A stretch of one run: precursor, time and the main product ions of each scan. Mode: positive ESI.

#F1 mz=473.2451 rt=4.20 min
dominant (above 50% of base peak) | 113.107
minor (4-15%) | 112.937, 114.066, 173.090, 214.064, 279.091, 302.040, 356.049, 361.089, 373.130, 471.071

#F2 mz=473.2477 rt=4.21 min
dominant (above 50% of base peak) | 113.108
major (15-50%) | 84.914, 112.060
minor (4-15%) | 115.118, 238.986, 260.000, 307.077, 325.084

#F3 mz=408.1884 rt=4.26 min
dominant (above 50% of base peak) | 167.070
minor (4-15%) | 69.032, 89.027, 121.064, 123.043, 135.178, 140.045, 149.056, 150.064, 155.971, 168.960, 173.058, 175.076, 211.093, 229.104, 229.124, 230.105, 401.151

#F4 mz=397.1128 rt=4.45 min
dominant (above 50% of base peak) | 189.052, 217.053
major (15-50%) | 190.057, 235.060, 236.059
minor (4-15%) | 112.024, 129.939, 155.034, 179.800, 208.037, 214.057, 218.050, 220.094, 237.065, 238.069, 267.984

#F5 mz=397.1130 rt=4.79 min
dominant (above 50% of base peak) | 235.059
major (15-50%) | 236.062
minor (4-15%) | 135.078, 151.040, 161.058, 190.066, 191.070, 193.050, 217.049, 236.087, 395.127

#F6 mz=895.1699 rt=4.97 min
dominant (above 50% of base peak) | 153.018
major (15-50%) | 163.038, 283.060
minor (4-15%) | 139.039, 151.038, 154.019, 191.035, 203.034, 246.240, 247.059, 253.046, 259.057, 271.084, 284.062, 287.046, 291.052, 301.075, 315.053, 315.848, 393.097, 411.106, 421.097, 443.096, 453.076, 561.112, 591.161, 893.200, 895.168

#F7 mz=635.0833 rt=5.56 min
dominant (above 50% of base peak) | 343.997, 345.004
major (15-50%) | 194.970, 314.995, 316.003, 317.008, 326.999, 482.031, 483.036, 635.077
minor (4-15%) | 123.043, 192.038, 204.971, 208.957, 210.966, 214.007, 237.987, 301.983, 302.995, 333.013, 334.013, 335.017, 336.989, 357.006, 363.013, 375.013, 500.044, 510.070

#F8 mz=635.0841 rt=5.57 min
dominant (above 50% of base peak) | 343.997, 345.001
major (15-50%) | 206.974, 212.981, 314.997, 317.011, 482.023, 483.031, 497.055
minor (4-15%) | 123.043, 178.978, 193.980, 210.968, 222.971, 225.975, 273.081, 343.001, 344.110, 346.003, 351.025, 357.005, 360.032, 363.027, 375.013, 413.030, 497.102, 498.067, 507.090

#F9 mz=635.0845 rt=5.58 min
dominant (above 50% of base peak) | 343.998, 345.003
major (15-50%) | 210.968, 301.987, 314.997, 326.993, 346.008, 483.038, 484.038, 500.037, 635.078
minor (4-15%) | 139.039, 204.968, 229.982, 302.989, 315.989, 320.000, 324.990, 330.992, 343.011, 357.011, 359.013, 363.112, 375.021, 481.041, 482.034, 496.051, 501.039

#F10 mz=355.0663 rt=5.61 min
dominant (above 50% of base peak) | 191.069
major (15-50%) | 193.086, 219.027
minor (4-15%) | 67.017, 76.976, 85.027, 89.037, 91.053, 115.069, 137.022, 147.042, 147.078, 160.050, 175.070, 176.049, 192.039, 192.072, 220.032, 233.046, 235.061, 245.038, 253.137, 265.052, 265.076, 309.065, 319.050, 337.056, 355.072

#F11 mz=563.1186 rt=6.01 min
dominant (above 50% of base peak) | 259.060, 393.098
major (15-50%) | 163.041, 187.041, 189.056, 213.053, 241.048, 271.058, 411.118, 563.113
minor (4-15%) | 97.026, 100.113, 111.006, 123.045, 144.056, 153.018, 154.024, 161.062, 164.036, 179.036, 190.020, 207.061, 214.054, 260.071, 349.103, 394.099, 395.104, 401.152

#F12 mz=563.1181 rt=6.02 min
dominant (above 50% of base peak) | 259.060, 393.097
major (15-50%) | 271.058, 563.119
minor (4-15%) | 81.033, 123.042, 153.016, 161.020, 161.056, 163.038, 187.041, 187.086, 189.055, 217.046, 218.053, 234.071, 242.057, 247.058, 260.061, 271.103, 271.146, 272.062, 288.099, 295.782, 308.984, 357.072, 376.096, 394.104

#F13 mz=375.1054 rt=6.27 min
dominant (above 50% of base peak) | 375.102
major (15-50%) | 77.038
minor (4-15%) | 73.027, 128.060, 145.049, 147.078, 185.043, 215.081, 232.025, 235.069, 249.191, 250.050, 261.093, 287.046, 299.049, 329.058

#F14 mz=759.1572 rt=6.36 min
dominant (above 50% of base peak) | 302.995, 341.012, 407.042
major (15-50%) | 263.000, 305.012, 313.017, 408.047, 435.053, 597.102, 598.111
minor (4-15%) | 216.977, 244.990, 260.985, 264.001, 272.995, 273.985, 275.978, 287.004, 303.995, 315.000, 325.002, 329.009, 409.042, 417.035, 434.055, 436.050, 569.092, 759.147

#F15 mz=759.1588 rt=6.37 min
dominant (above 50% of base peak) | 302.996, 341.009, 407.040, 435.051, 597.109
major (15-50%) | 262.998, 272.996, 275.971, 302.857, 304.001, 305.006, 329.010, 331.027, 347.018, 405.046, 408.041, 409.031, 419.084, 436.063, 598.111, 599.106
minor (4-15%) | 244.000, 261.990, 299.001, 319.027, 417.032, 417.050, 759.152

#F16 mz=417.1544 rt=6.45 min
dominant (above 50% of base peak) | 167.069
major (15-50%) | 173.060, 181.047, 233.079, 235.095, 387.144, 417.151
minor (4-15%) | 78.911, 117.072, 118.042, 123.048, 137.059, 145.069, 165.025, 167.099, 168.072, 174.066, 191.073, 205.089, 234.087, 253.082, 282.101, 285.073, 286.079, 330.968, 339.087, 389.144, 399.110

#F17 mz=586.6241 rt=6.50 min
dominant (above 50% of base peak) | 153.018
major (15-50%) | 79.019, 283.062
minor (4-15%) | 95.890, 109.029, 111.005, 127.038, 139.038, 154.021, 159.044, 174.072, 179.035, 181.055, 188.030, 232.069, 247.062, 255.061, 271.065, 287.045, 289.062, 306.058, 315.050, 340.071, 349.084, 381.061, 397.082, 421.096, 486.080

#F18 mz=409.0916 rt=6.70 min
dominant (above 50% of base peak) | 283.061
major (15-50%) | 123.045, 167.048, 173.059, 175.039, 187.038, 255.066, 265.051, 271.062, 287.055, 299.058
minor (4-15%) | 105.030, 139.039, 144.054, 151.038, 155.049, 155.062, 181.066, 185.058, 193.065, 215.069, 217.053, 225.050, 227.074, 239.063, 259.064, 284.063, 409.092

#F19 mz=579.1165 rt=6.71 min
dominant (above 50% of base peak) | 139.037, 153.018, 247.060, 283.059, 409.090
major (15-50%) | 80.976, 127.041, 163.040, 179.034, 191.033, 248.062, 265.046, 271.061, 284.066, 287.054, 301.070, 427.105, 579.115
minor (4-15%) | 137.027, 167.071, 203.032, 204.034, 213.045, 245.046, 257.047, 275.061, 289.058, 409.028

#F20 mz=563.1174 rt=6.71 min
dominant (above 50% of base peak) | 259.057, 393.095
major (15-50%) | 123.045, 153.014, 189.056, 271.062, 394.098, 411.111, 563.123
minor (4-15%) | 123.063, 147.044, 163.079, 187.039, 189.016, 190.025, 199.038, 207.064, 213.053, 216.042, 217.051, 225.048, 241.049, 242.066, 247.056, 260.063, 347.095, 391.155, 393.161

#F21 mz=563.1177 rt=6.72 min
dominant (above 50% of base peak) | 259.060
major (15-50%) | 163.039, 271.059, 393.095, 411.107, 563.121
minor (4-15%) | 109.027, 138.889, 143.052, 145.026, 147.047, 153.017, 154.023, 167.049, 167.125, 177.052, 179.068, 188.838, 189.019, 189.054, 196.983, 213.056, 216.146, 241.076, 255.061, 255.291, 313.075, 394.098

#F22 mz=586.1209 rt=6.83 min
dominant (above 50% of base peak) | 153.017
major (15-50%) | 123.045, 127.038, 154.023, 247.066, 271.062
minor (4-15%) | 135.046, 137.060, 140.044, 167.033, 182.041, 207.032, 207.073, 236.054, 240.077, 245.044, 273.056, 289.075, 299.055, 301.072, 350.087, 356.128, 393.100, 397.095, 407.093, 415.113, 505.111, 517.108

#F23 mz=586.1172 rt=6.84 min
dominant (above 50% of base peak) | 153.018
major (15-50%) | 123.044, 127.038, 247.063, 271.057
minor (4-15%) | 77.039, 97.030, 99.004, 107.011, 130.085, 135.042, 141.042, 152.875, 161.062, 195.045, 270.084, 273.058, 275.056, 283.061, 289.073, 306.071, 323.102, 323.903, 363.085, 397.097, 434.096, 559.128, 579.115

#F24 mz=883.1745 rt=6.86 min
dominant (above 50% of base peak) | 153.018, 271.059
major (15-50%) | 123.043, 287.053, 409.092, 441.085
minor (4-15%) | 139.037, 151.040, 154.021, 179.034, 247.061, 259.057, 272.058, 283.062, 284.066, 289.064, 300.056, 301.070, 303.049, 393.095, 394.099, 407.078, 410.097, 411.101, 421.096, 443.097, 563.112, 713.164

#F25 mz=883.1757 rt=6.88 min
dominant (above 50% of base peak) | 153.017
major (15-50%) | 123.043, 271.060, 272.061, 409.091
minor (4-15%) | 127.038, 139.037, 151.039, 153.914, 247.063, 259.060, 260.064, 283.059, 287.058, 289.074, 291.046, 291.084, 303.049, 410.091, 411.104, 441.078, 443.099, 444.095, 563.123, 591.130, 883.180

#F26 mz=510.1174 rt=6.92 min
dominant (above 50% of base peak) | 153.018
major (15-50%) | 123.045, 264.053, 273.052, 282.063
minor (4-15%) | 124.048, 139.043, 149.023, 153.056, 154.022, 170.032, 179.034, 206.035, 209.030, 211.048, 216.037, 222.045, 245.047, 246.061, 247.065, 272.061, 281.080, 287.043, 301.069, 351.047, 394.064, 405.058, 427.099

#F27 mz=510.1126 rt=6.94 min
dominant (above 50% of base peak) | 123.043, 153.017
major (15-50%) | 127.038, 139.042, 155.023, 163.039, 203.030, 222.036, 247.060, 273.055, 282.064, 289.069
minor (4-15%) | 97.030, 115.053, 125.021, 135.044, 149.025, 165.055, 195.038, 206.039, 227.032, 257.046, 271.056, 275.050, 307.075, 321.039, 340.077, 416.097

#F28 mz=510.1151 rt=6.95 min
dominant (above 50% of base peak) | 153.018
major (15-50%) | 123.042, 127.035, 139.040, 163.037, 203.039, 273.057, 282.063, 340.077, 435.078
minor (4-15%) | 68.997, 124.048, 128.045, 143.034, 149.021, 161.034, 191.029, 197.048, 247.064, 281.040, 287.056, 297.037, 305.064, 323.069, 352.078, 405.057, 409.084, 431.080

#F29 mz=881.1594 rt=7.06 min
dominant (above 50% of base peak) | 153.018
major (15-50%) | 123.045, 247.059, 271.059, 272.061, 331.045, 409.094, 441.079
minor (4-15%) | 151.038, 154.021, 155.023, 163.039, 179.036, 180.036, 243.128, 277.070, 284.064, 287.050, 288.806, 295.059, 301.067, 393.097, 407.080, 412.126, 415.070, 433.093, 559.122, 563.112

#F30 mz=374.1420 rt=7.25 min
dominant (above 50% of base peak) | 149.022
major (15-50%) | 195.063
minor (4-15%) | 93.035, 103.097, 121.038, 149.074, 150.029, 153.053, 177.054, 300.114

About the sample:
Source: Nepenthes x ventrata
Acquired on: Bruker Daltonics maXis series
Study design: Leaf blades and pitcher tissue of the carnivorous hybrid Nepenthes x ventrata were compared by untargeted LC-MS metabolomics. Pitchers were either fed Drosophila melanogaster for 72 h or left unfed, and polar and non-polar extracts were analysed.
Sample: treatment: untreated (no prey); material: leaf blade; extract: polar (methanol buffer); time: 72 h; method: concentrated injection, positive mode
Title: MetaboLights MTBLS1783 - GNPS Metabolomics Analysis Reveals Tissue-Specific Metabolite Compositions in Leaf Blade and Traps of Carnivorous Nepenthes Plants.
